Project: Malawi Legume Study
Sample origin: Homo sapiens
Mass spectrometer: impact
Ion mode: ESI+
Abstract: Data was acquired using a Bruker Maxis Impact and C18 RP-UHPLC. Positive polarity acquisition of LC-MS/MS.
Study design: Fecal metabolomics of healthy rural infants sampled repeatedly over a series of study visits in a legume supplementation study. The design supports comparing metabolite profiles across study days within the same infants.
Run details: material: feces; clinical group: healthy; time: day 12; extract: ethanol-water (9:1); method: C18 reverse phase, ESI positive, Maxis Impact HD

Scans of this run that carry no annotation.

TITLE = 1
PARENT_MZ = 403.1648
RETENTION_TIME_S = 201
|Ion m/z|Relative intensity|
|---|---|
|110.0712|9|
|115.0366|9|
|115.0548|10|
|127.0453|5|
|131.0827|5|
|134.0135|7|
|136.9219|6|
|143.0743|7|
|147.0443|9|
|159.1139|7|
|169.0636|7|
|177.1213|7|
|178.0582|6|
|187.0021|7|
|192.9872|6|
|194.0795|8|
|203.1099|5|
|228.0736|8|
|243.7379|9|
|257.1082|5|
|258.0482|6|
|262.0342|8|
|289.9868|5|
|291.0766|8|
|301.1739|7|
|315.7137|6|
|321.1556|10|
|322.9763|5|
|326.1090|10|
|336.9123|6|
|343.0453|6|
|367.6641|12|
|368.3360|5|
|387.2318|11|
|401.2560|5|
|403.1656|100|

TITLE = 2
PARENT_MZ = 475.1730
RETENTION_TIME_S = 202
|Ion m/z|Relative intensity|
|---|---|
|109.0639|4|
|120.0820|5|
|133.0907|6|
|147.1195|4|
|169.0768|6|
|182.0421|11|
|184.1058|6|
|195.1074|4|
|205.0923|6|
|211.0899|4|
|212.0982|6|
|212.1330|4|
|225.1092|7|
|228.1502|5|
|232.9583|5|
|234.9372|5|
|243.1689|4|
|245.0970|5|
|261.1396|6|
|271.1432|12|
|275.0712|5|
|281.1331|6|
|284.1107|10|
|286.0470|7|
|299.1393|100|
|300.1351|23|
|307.0833|5|
|327.0778|5|
|389.1096|5|
|418.0774|7|
|426.0538|6|
|435.1704|6|
|448.8676|5|
|456.3514|7|
|472.2085|5|
|475.1722|44|

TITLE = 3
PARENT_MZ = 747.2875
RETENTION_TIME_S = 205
|Ion m/z|Relative intensity|
|---|---|
|86.1004|7|
|191.0486|6|
|215.0459|8|
|215.0861|6|
|216.0945|6|
|237.0856|7|
|247.1376|11|
|262.0824|7|
|277.0201|6|
|325.9894|6|
|333.9052|6|
|338.1016|6|
|373.4455|6|
|375.0177|6|
|384.0253|6|
|418.1401|6|
|420.0134|6|
|433.1761|100|
|434.1793|33|
|435.1671|12|
|438.9418|7|
|455.9744|9|
|467.1085|6|
|471.0658|6|
|489.9474|9|
|525.1677|6|
|535.1179|6|
|538.5533|8|
|565.4199|6|
|568.2156|6|
|592.0947|11|
|596.3646|6|
|608.8422|6|
|644.1597|6|
|651.4930|6|
|723.9738|6|

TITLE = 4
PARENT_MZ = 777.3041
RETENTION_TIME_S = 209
|Ion m/z|Relative intensity|
|---|---|
|139.1145|4|
|160.9827|5|
|202.0084|4|
|221.1308|4|
|225.0633|4|
|231.1474|5|
|267.0754|4|
|271.1084|4|
|295.2436|4|
|377.0844|4|
|392.0386|5|
|398.9058|5|
|417.0823|5|
|434.1657|5|
|463.0859|5|
|463.1902|100|
|463.9309|4|
|464.1926|33|
|465.1919|11|
|482.8096|4|
|485.4280|4|
|494.9540|4|
|548.9210|5|
|550.8278|4|
|555.5954|6|
|564.1190|5|
|588.0175|4|
|613.9928|4|
|617.1026|4|
|645.1724|4|
|659.4882|5|
|673.0193|4|
|681.0322|4|
|710.4486|5|
|716.8986|4|
|718.0857|4|

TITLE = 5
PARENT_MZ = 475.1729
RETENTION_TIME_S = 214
|Ion m/z|Relative intensity|
|---|---|
|134.9255|9|
|142.9341|10|
|170.9627|7|
|181.1721|9|
|189.9179|9|
|207.0114|8|
|213.0086|8|
|218.1141|8|
|233.1084|9|
|239.1093|7|
|252.9991|8|
|261.2392|12|
|263.8571|8|
|271.1525|12|
|285.9792|9|
|295.0365|8|
|299.1437|100|
|300.1418|18|
|309.1916|8|
|319.0808|9|
|322.6772|9|
|348.6670|10|
|353.1650|8|
|355.1006|8|
|361.2045|8|
|374.6837|8|
|400.7014|9|
|406.9554|7|
|409.1926|9|
|413.2410|8|
|435.6577|8|
|438.9939|8|
|443.0977|7|
|458.6979|9|
|466.1497|8|
|475.1698|17|

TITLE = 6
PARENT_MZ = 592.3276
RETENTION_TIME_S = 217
|Ion m/z|Relative intensity|
|---|---|
|87.0423|3|
|149.0190|4|
|164.0696|3|
|204.0942|6|
|210.1256|5|
|211.1247|5|
|212.1314|3|
|224.1343|3|
|239.1481|4|
|241.0806|3|
|250.9394|4|
|253.1351|3|
|255.2163|3|
|264.0443|3|
|301.0696|4|
|301.1073|3|
|302.0735|3|
|302.1472|3|
|343.0546|3|
|343.1683|100|
|344.1672|23|
|345.1660|5|
|395.9311|3|
|431.6795|4|
|466.2419|5|
|467.2385|5|
|469.4219|4|
|505.1931|3|
|514.7205|3|
|515.9702|4|
|524.1906|3|
|547.4501|3|
|589.2381|4|
|589.2885|12|
|590.2837|5|
|592.3290|13|

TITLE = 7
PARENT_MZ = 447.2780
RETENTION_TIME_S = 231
|Ion m/z|Relative intensity|
|---|---|
|91.0381|61|
|118.9936|50|
|126.0557|52|
|141.0899|52|
|142.0005|50|
|160.0970|52|
|176.9281|52|
|182.1072|70|
|187.0744|48|
|198.0518|50|
|201.0603|100|
|201.1710|61|
|220.0385|48|
|226.9026|80|
|231.9597|66|
|242.9783|64|
|257.0521|50|
|267.0710|57|
|268.9619|55|
|282.9278|59|
|303.0529|61|
|327.1536|52|
|334.1781|80|
|345.1577|61|
|371.2472|57|
|389.1765|50|
|392.9323|59|
|394.0789|61|
|405.6906|98|
|407.0521|70|
|409.2198|57|
|418.6800|52|
|428.1367|66|
|429.1343|50|
|445.1439|95|
|445.2280|73|

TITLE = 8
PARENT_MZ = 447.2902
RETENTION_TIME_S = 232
|Ion m/z|Relative intensity|
|---|---|
|81.0332|4|
|84.9575|4|
|99.0565|4|
|105.0340|5|
|109.0586|5|
|136.0587|4|
|174.8671|4|
|176.0340|4|
|189.0116|4|
|207.1110|5|
|213.0946|4|
|221.0830|4|
|242.9716|5|
|246.1326|5|
|258.9714|5|
|291.1322|4|
|306.9751|4|
|327.2220|4|
|339.2196|4|
|346.0211|4|
|347.0483|4|
|362.4087|4|
|368.9603|5|
|370.0692|7|
|387.1631|4|
|405.3700|5|
|412.9378|4|
|413.2427|7|
|426.3515|6|
|427.2332|4|
|428.1286|11|
|431.2649|5|
|441.0364|4|
|445.1620|10|
|445.2784|9|
|447.2944|100|

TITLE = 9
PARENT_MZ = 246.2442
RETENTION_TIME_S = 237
|Ion m/z|Relative intensity|
|---|---|
|88.0735|2|
|96.0510|3|
|100.0788|2|
|106.0872|4|
|109.0940|2|
|121.1045|2|
|122.0260|3|
|124.0898|4|
|169.9773|2|
|173.1309|2|
|177.0188|2|
|186.9992|2|
|189.0096|1|
|190.1020|3|
|202.2185|2|
|205.0047|2|
|205.9960|2|
|210.9674|4|
|222.0043|2|
|223.0918|3|
|227.1810|4|
|228.1271|2|
|228.2246|11|
|234.0623|2|
|246.2454|100|

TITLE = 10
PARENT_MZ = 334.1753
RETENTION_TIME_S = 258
|Ion m/z|Relative intensity|
|---|---|
|106.0381|45|
|129.0730|36|
|149.0641|45|
|150.0595|31|
|161.0602|28|
|164.0236|45|
|177.0141|25|
|195.0735|31|
|209.0027|61|
|218.9911|34|
|233.1384|24|
|237.1513|100|
|246.1561|54|
|249.1439|25|
|255.1070|48|
|261.1603|28|
|264.1691|55|
|269.1841|25|
|274.2305|28|
|284.8990|39|
|307.1605|55|
|308.8449|28|
|315.1546|45|
|316.6556|40|
|326.1586|43|
|331.0228|40|
|331.2094|37|
|332.1464|34|
|332.2106|37|

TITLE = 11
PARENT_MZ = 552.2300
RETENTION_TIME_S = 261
|Ion m/z|Relative intensity|
|---|---|
|83.0200|5|
|133.0892|5|
|147.1152|5|
|176.1572|4|
|210.8956|4|
|219.0605|4|
|252.0863|5|
|288.1890|4|
|289.2198|5|
|337.1092|5|
|349.0619|4|
|373.2946|5|
|378.0331|4|
|395.2282|19|
|396.2304|9|
|413.2351|23|
|414.2488|10|
|415.2482|4|
|431.2457|14|
|432.2509|4|
|454.2859|6|
|493.2054|17|
|504.0235|5|
|511.1999|21|
|512.2009|5|
|513.2457|5|
|520.1865|4|
|525.2923|4|
|529.2161|100|
|530.2136|23|
|531.2270|20|
|532.2278|6|
|533.2657|4|
|547.2202|6|
|550.4132|6|
|552.2250|11|

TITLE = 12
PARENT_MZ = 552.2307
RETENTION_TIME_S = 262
|Ion m/z|Relative intensity|
|---|---|
|151.0483|4|
|154.9344|5|
|164.1524|4|
|172.9392|4|
|197.1304|4|
|201.1612|4|
|215.1810|6|
|249.0932|5|
|269.1061|5|
|272.9989|5|
|311.1464|4|
|337.0993|5|
|339.1949|4|
|347.0526|4|
|355.1861|5|
|393.1838|4|
|395.2285|28|
|396.2269|4|
|413.2385|49|
|414.2384|11|
|431.2544|15|
|432.2549|9|
|449.6910|4|
|450.2680|4|
|454.2876|7|
|454.4120|4|
|493.1940|19|
|494.2070|9|
|511.2037|34|
|512.2072|11|
|513.2190|4|
|513.2669|4|
|529.2158|100|
|530.2135|27|
|547.2249|4|
|550.3340|4|

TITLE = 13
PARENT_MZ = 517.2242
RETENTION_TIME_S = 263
|Ion m/z|Relative intensity|
|---|---|
|133.0790|7|
|135.0818|6|
|142.9398|100|
|144.9167|10|
|144.9420|8|
|160.9491|14|
|162.0683|5|
|188.0395|7|
|189.1295|7|
|197.1298|6|
|201.1548|6|
|211.1248|6|
|212.1591|7|
|230.1609|8|
|253.1325|6|
|262.0382|6|
|265.9511|10|
|288.1399|5|
|331.7525|12|
|357.2484|8|
|365.0039|6|
|365.0953|6|
|368.8842|7|
|393.9164|8|
|396.0820|6|
|416.2876|5|
|417.3263|11|
|419.2571|6|
|424.0790|5|
|431.2776|5|
|456.0145|5|
|473.3995|6|
|479.2982|6|
|486.9657|8|
|503.3551|8|
|517.2219|34|

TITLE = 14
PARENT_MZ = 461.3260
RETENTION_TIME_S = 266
|Ion m/z|Relative intensity|
|---|---|
|120.0825|7|
|141.0577|8|
|147.9961|6|
|154.0761|6|
|170.1075|6|
|175.0270|5|
|177.0547|7|
|197.1077|5|
|200.1131|11|
|201.1648|6|
|207.1112|8|
|210.0723|7|
|213.0785|11|
|214.0655|10|
|222.0965|8|
|223.0329|7|
|229.1229|6|
|248.0186|6|
|299.1409|5|
|311.1086|8|
|324.1019|5|
|326.9039|6|
|344.2138|5|
|345.2028|7|
|372.1275|6|
|390.6794|6|
|418.1299|6|
|430.5133|6|
|437.0465|6|
|437.2407|5|
|444.9749|5|
|451.0097|10|
|453.0161|5|
|458.3144|6|
|459.2574|8|
|461.3239|100|

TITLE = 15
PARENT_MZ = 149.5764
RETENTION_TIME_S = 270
|Ion m/z|Relative intensity|
|---|---|
|105.0361|100|
|129.9839|73|
|132.0032|36|
|146.0361|53|

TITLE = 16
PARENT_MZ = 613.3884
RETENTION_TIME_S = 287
|Ion m/z|Relative intensity|
|---|---|
|97.0286|7|
|102.0219|7|
|104.0462|7|
|119.0850|8|
|133.1036|6|
|141.0173|28|
|147.1137|11|
|151.0105|6|
|185.9638|7|
|189.1659|7|
|203.1756|8|
|227.1802|7|
|283.2350|6|
|318.3479|7|
|323.1548|9|
|337.1091|8|
|365.2895|8|
|365.3239|17|
|366.3248|18|
|383.3332|100|
|384.2328|7|
|384.2584|8|
|384.3352|42|
|401.2891|9|
|401.3296|24|
|413.2404|10|
|419.3501|12|
|436.1271|7|
|511.1975|9|
|511.2863|8|
|552.1612|6|
|559.3706|8|
|577.3825|15|
|595.3648|7|
|595.3904|9|
|610.6857|6|

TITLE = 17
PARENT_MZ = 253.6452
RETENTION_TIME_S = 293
|Ion m/z|Relative intensity|
|---|---|
|97.9896|5|
|119.0834|5|
|131.0913|5|
|144.0642|6|
|145.1002|11|
|147.1150|5|
|159.1044|9|
|165.0892|8|
|181.0894|7|
|185.9816|9|
|187.1135|8|
|187.8151|7|
|191.1090|10|
|194.0893|9|
|196.1154|8|
|202.1100|13|
|204.0496|5|
|208.1437|6|
|211.1554|6|
|213.2532|5|
|213.9208|6|
|215.1193|35|
|215.1465|6|
|218.9147|5|
|220.8338|5|
|221.1485|9|
|223.1338|7|
|224.1244|100|
|226.1333|6|
|233.1317|83|
|234.1238|7|
|235.0920|5|
|240.0461|5|
|242.1359|23|
|244.8804|7|
|245.1411|16|

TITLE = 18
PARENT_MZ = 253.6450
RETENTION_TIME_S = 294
|Ion m/z|Relative intensity|
|---|---|
|87.0251|6|
|123.0414|8|
|141.0225|7|
|161.1402|6|
|175.1503|5|
|180.0927|6|
|185.0436|5|
|187.1021|6|
|188.0384|9|
|197.0715|6|
|202.1056|5|
|206.1153|12|
|210.1281|17|
|215.1208|36|
|215.1873|5|
|215.2629|10|
|224.1263|100|
|225.1319|14|
|232.2366|4|
|232.9633|7|
|233.1333|35|
|238.1176|8|
|240.1731|6|
|249.0617|9|
|249.9738|5|

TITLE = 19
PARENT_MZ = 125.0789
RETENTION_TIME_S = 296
|Ion m/z|Relative intensity|
|---|---|
|102.9734|100|

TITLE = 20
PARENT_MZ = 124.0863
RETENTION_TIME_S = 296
|Ion m/z|Relative intensity|
|---|---|
|83.0595|13|
|84.0452|5|
|124.0888|100|

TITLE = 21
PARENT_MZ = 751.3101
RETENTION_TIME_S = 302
|Ion m/z|Relative intensity|
|---|---|
|81.0323|7|
|193.0082|8|
|226.1074|11|
|233.0563|8|
|249.1141|11|
|274.0271|7|
|323.1940|11|
|331.9189|6|
|338.1066|9|
|355.1014|7|
|355.2200|9|
|375.8200|6|
|376.2426|9|
|385.0374|7|
|423.3655|7|
|433.1933|6|
|437.1947|100|
|438.1954|28|
|439.2097|22|
|443.2694|6|
|465.0253|6|
|478.1180|7|
|519.0369|7|
|531.7561|10|
|535.2234|8|
|543.6957|6|
|547.1202|9|
|555.0880|8|
|557.1996|9|
|601.9333|6|
|607.1254|7|
|621.1981|7|
|636.2194|10|
|709.1096|10|
|748.5300|6|
|749.7936|9|

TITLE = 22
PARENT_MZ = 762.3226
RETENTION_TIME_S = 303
|Ion m/z|Relative intensity|
|---|---|
|150.0574|2|
|183.0961|2|
|236.1026|2|
|241.1051|2|
|241.1336|6|
|268.1134|2|
|271.1697|3|
|272.1536|3|
|297.1265|3|
|299.0781|2|
|299.1409|100|
|299.9188|2|
|300.1442|19|
|301.1415|2|
|330.1602|2|
|400.1563|3|
|409.9931|2|
|466.2542|2|
|473.0603|2|
|475.0963|4|
|475.1321|5|
|475.1747|56|
|476.1207|3|
|476.1714|12|
|477.1772|6|
|480.5209|2|
|568.9016|2|
|583.2538|4|
|584.2640|2|
|692.0375|2|
|742.5395|2|
|759.2906|7|
|760.2955|2|

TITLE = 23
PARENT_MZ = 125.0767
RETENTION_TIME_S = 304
|Ion m/z|Relative intensity|
|---|---|
|83.0609|18|
|84.9583|27|
|102.9703|14|
|108.0446|19|
|117.0152|10|
|125.0754|100|

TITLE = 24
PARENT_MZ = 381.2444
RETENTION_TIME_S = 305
|Ion m/z|Relative intensity|
|---|---|
|78.0367|47|
|81.0503|71|
|85.0290|100|
|125.0660|69|
|133.1028|62|
|161.0904|71|
|164.0804|53|
|189.1647|49|
|193.0533|36|
|197.1287|87|
|203.1775|67|
|220.9936|42|
|225.1015|51|
|227.1179|42|
|253.1406|53|
|255.2122|62|
|264.2719|38|
|272.9227|38|
|278.9734|62|
|287.1381|38|
|294.7987|89|
|299.0813|49|
|299.1196|71|
|321.1622|47|
|323.1495|40|
|325.0064|51|
|337.2075|44|
|348.0941|40|
|379.2107|42|
|381.2487|91|

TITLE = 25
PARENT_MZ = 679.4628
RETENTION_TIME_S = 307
|Ion m/z|Relative intensity|
|---|---|
|117.0933|2|
|162.1124|2|
|175.9493|1|
|184.0754|2|
|201.0417|2|
|232.1631|2|
|286.1536|2|
|287.1557|1|
|297.0509|1|
|299.1364|2|
|344.0482|1|
|381.0334|2|
|389.2784|2|
|404.8666|2|
|406.0779|2|
|429.9233|1|
|477.1972|2|
|484.5378|2|
|491.2109|2|
|509.4684|1|
|518.9976|1|
|536.4478|1|
|545.2192|1|
|553.1623|1|
|561.9186|2|
|564.9701|2|
|578.9008|1|
|594.2593|2|
|603.9829|2|
|622.4332|2|
|638.0906|2|
|674.2337|2|
|676.3760|1|
|677.3090|1|
|677.3880|2|
|679.4601|100|

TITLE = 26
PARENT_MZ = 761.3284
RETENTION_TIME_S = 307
|Ion m/z|Relative intensity|
|---|---|
|120.0710|5|
|184.9227|4|
|196.0798|4|
|207.0915|4|
|211.0843|4|
|213.1247|4|
|225.1037|5|
|228.1262|4|
|238.8918|4|
|239.1171|5|
|241.1360|14|
|257.1292|9|
|271.1559|5|
|297.1242|15|
|299.1399|100|
|300.1432|25|
|337.1395|4|
|341.1564|4|
|362.8812|4|
|433.1119|4|
|445.2355|4|
|475.0960|5|
|475.1271|10|
|475.1731|61|
|475.2288|6|
|476.1373|6|
|476.1797|37|
|477.2027|6|
|525.1066|4|
|570.1341|4|
|581.1532|6|
|583.2553|15|
|584.2431|5|
|663.5709|4|
|742.2888|4|
|759.3066|9|

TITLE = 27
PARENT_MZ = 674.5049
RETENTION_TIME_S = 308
|Ion m/z|Relative intensity|
|---|---|
|117.0769|9|
|117.0922|7|
|130.0647|11|
|142.9338|11|
|167.0716|11|
|175.1330|24|
|176.1375|9|
|187.1088|8|
|212.0991|8|
|213.1252|9|
|231.1551|9|
|239.1591|7|
|241.9626|11|
|244.0637|8|
|270.1296|8|
|270.9381|11|
|293.2068|9|
|337.1092|13|
|365.1268|7|
|368.3417|9|
|381.1397|9|
|429.2646|12|
|437.2018|7|
|473.3061|7|
|475.1689|9|
|478.2574|11|
|492.7751|9|
|517.9017|10|
|518.0805|8|
|545.8781|15|
|573.9609|8|
|608.2101|8|
|625.6436|8|
|657.4866|12|
|671.2213|7|
|674.5131|100|

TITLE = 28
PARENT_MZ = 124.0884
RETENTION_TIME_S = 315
|Ion m/z|Relative intensity|
|---|---|
|83.0121|4|
|124.0874|100|

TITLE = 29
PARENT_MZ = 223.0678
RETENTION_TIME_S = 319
|Ion m/z|Relative intensity|
|---|---|
|95.0871|48|
|116.9445|44|
|118.9720|22|
|162.0491|24|
|176.9441|19|
|190.9623|26|
|191.0008|20|
|207.0322|32|
|223.0665|100|

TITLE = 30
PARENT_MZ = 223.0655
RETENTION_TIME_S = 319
|Ion m/z|Relative intensity|
|---|---|
|97.0738|14|
|97.9701|16|
|108.0442|19|
|121.1001|15|
|123.0455|19|
|130.0851|13|
|155.9774|11|
|164.9331|16|
|177.9588|13|
|192.0005|21|
|196.0364|24|
|200.9715|23|
|205.0613|15|
|205.1395|14|
|207.0343|26|
|208.0252|14|
|209.0144|45|
|214.0266|30|
|223.0645|100|

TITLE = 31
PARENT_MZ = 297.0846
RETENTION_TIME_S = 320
|Ion m/z|Relative intensity|
|---|---|
|86.1027|12|
|95.0593|10|
|105.0716|21|
|107.0795|14|
|119.0870|17|
|121.1061|20|
|137.1364|10|
|139.0759|15|
|140.9966|14|
|143.0384|11|
|151.1119|17|
|161.1321|13|
|182.9367|14|
|191.0275|17|
|196.0887|14|
|201.0291|13|
|213.9898|13|
|219.1394|14|
|225.0399|43|
|228.0337|12|
|229.8592|25|
|237.1034|14|
|237.1785|18|
|249.9902|11|
|265.0122|15|
|267.0004|26|
|268.0078|15|
|271.1636|15|
|276.2676|13|
|280.2637|100|
|281.0523|34|
|281.2741|16|
|283.0302|55|
|284.0196|22|
|286.1598|15|
|295.1325|12|

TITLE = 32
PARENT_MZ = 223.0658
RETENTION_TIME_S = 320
|Ion m/z|Relative intensity|
|---|---|
|139.9646|12|
|147.0595|10|
|153.9551|9|
|154.0996|11|
|163.0324|9|
|176.9825|11|
|178.1121|11|
|188.0003|9|
|191.0027|11|
|194.0547|11|
|200.9740|23|
|206.0722|8|
|206.1629|14|
|207.0284|18|
|207.1014|15|
|208.9839|8|
|209.0069|12|
|210.0102|16|
|212.1298|10|
|217.0768|10|
|223.0667|100|

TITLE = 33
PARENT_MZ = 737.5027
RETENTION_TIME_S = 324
|Ion m/z|Relative intensity|
|---|---|
|153.0162|1|
|154.9324|1|
|168.0475|1|
|171.0331|1|
|177.1047|1|
|184.0704|1|
|193.1005|1|
|233.1732|1|
|234.1785|1|
|241.9164|1|
|245.0717|1|
|287.1349|1|
|294.2431|1|
|318.3020|1|
|340.8715|2|
|344.1647|1|
|349.2345|1|
|391.9156|1|
|407.2607|1|
|421.3056|1|
|463.2073|1|
|470.2797|1|
|473.2220|1|
|491.2538|1|
|531.8459|1|
|536.8483|1|
|617.1661|1|
|645.2990|1|
|648.2235|2|
|683.9047|1|
|715.0878|1|
|733.4379|1|
|733.5386|3|
|733.6249|2|
|734.5562|1|
|737.5052|100|

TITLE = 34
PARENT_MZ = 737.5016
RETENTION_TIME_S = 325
|Ion m/z|Relative intensity|
|---|---|
|99.0798|1|
|106.0695|1|
|184.0744|1|
|197.0799|1|
|252.9346|1|
|274.9253|1|
|288.9214|1|
|298.9756|1|
|305.9507|1|
|328.9825|1|
|330.1679|1|
|350.6759|1|
|388.2733|1|
|403.1555|1|
|415.3843|1|
|454.2526|1|
|469.0541|1|
|476.7503|1|
|495.9135|1|
|527.5397|1|
|587.2762|1|
|590.4606|1|
|603.4062|1|
|616.1129|1|
|648.1064|1|
|676.9883|1|
|679.0552|1|
|679.4543|1|
|683.6348|1|
|684.3173|1|
|731.4413|1|
|733.5498|1|
|734.5792|1|
|735.5383|1|
|735.5714|2|
|737.5034|100|

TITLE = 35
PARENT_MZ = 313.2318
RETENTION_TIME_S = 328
|Ion m/z|Relative intensity|
|---|---|
|85.0305|5|
|105.0339|7|
|107.9706|5|
|119.0526|7|
|121.0996|10|
|123.0802|8|
|125.0317|6|
|134.9207|8|
|138.0673|8|
|149.0607|100|
|154.9416|6|
|159.0136|7|
|167.0414|9|
|173.0691|8|
|195.1024|6|
|203.0491|9|
|231.8920|9|
|247.0832|5|
|273.8349|7|
|276.1186|7|
|294.0611|11|
|294.2170|7|
|299.2639|9|
|311.1865|6|

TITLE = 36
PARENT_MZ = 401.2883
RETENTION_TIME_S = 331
|Ion m/z|Relative intensity|
|---|---|
|85.0269|8|
|133.0573|29|
|145.1040|7|
|172.1328|6|
|178.1042|7|
|179.8066|5|
|191.0861|10|
|219.2173|6|
|220.0365|6|
|233.1116|6|
|269.2226|5|
|286.9417|5|
|317.2387|6|
|336.9043|8|
|360.0229|7|
|367.0331|8|
|375.0057|5|
|383.2986|5|
|383.3376|9|
|384.3548|10|
|389.0367|7|
|391.0334|7|
|395.9589|9|
|396.7425|6|
|399.2249|8|
|399.3168|16|
|401.2911|100|

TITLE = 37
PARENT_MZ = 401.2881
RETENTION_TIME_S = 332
|Ion m/z|Relative intensity|
|---|---|
|82.9458|4|
|101.0961|6|
|116.9729|5|
|133.0607|5|
|142.0247|4|
|153.1187|4|
|172.9546|4|
|173.1378|4|
|226.9829|4|
|266.9491|3|
|279.0195|5|
|287.2810|3|
|310.0109|7|
|322.1127|3|
|339.0435|4|
|340.8693|4|
|343.9745|6|
|358.1574|4|
|363.9986|4|
|365.3056|5|
|379.2345|4|
|384.2589|4|
|390.6513|4|
|399.2384|6|
|399.2754|4|
|399.3113|16|
|401.2884|100|

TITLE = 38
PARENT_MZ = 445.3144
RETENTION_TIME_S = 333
|Ion m/z|Relative intensity|
|---|---|
|82.9443|8|
|99.9843|7|
|101.0729|6|
|136.0904|7|
|200.0332|6|
|219.1373|5|
|226.9538|7|
|238.0342|4|
|242.1855|6|
|254.0573|5|
|263.0927|9|
|271.2260|9|
|271.2531|10|
|280.9120|7|
|291.0318|5|
|299.1420|7|
|312.0127|6|
|344.1328|5|
|353.0207|7|
|355.9547|6|
|377.0386|5|
|385.0758|9|
|390.0232|5|
|391.0273|8|
|401.1710|7|
|427.0295|4|
|428.1107|5|
|428.1487|5|
|429.2078|4|
|441.0355|5|
|443.2036|9|
|443.3283|12|
|445.3156|100|

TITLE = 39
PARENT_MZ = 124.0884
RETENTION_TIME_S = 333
|Ion m/z|Relative intensity|
|---|---|
|84.0474|4|
|84.9612|5|
|109.0339|2|
|124.0884|100|

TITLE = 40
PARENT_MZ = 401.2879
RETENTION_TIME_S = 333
|Ion m/z|Relative intensity|
|---|---|
|98.1030|4|
|125.0620|5|
|133.0583|23|
|171.0466|4|
|172.1400|4|
|191.9581|7|
|195.0182|4|
|195.0444|6|
|211.2016|6|
|215.0276|5|
|232.0218|7|
|237.1134|5|
|255.1557|4|
|268.2285|8|
|279.1725|5|
|290.9323|4|
|299.0786|3|
|313.9363|5|
|318.3153|3|
|322.1229|5|
|328.0873|7|
|347.1953|3|
|348.9153|4|
|360.1176|4|
|360.9993|5|
|366.9981|6|
|381.1823|6|
|381.9531|5|
|383.0487|4|
|391.0981|7|
|398.6992|4|
|399.2322|5|
|401.2867|100|
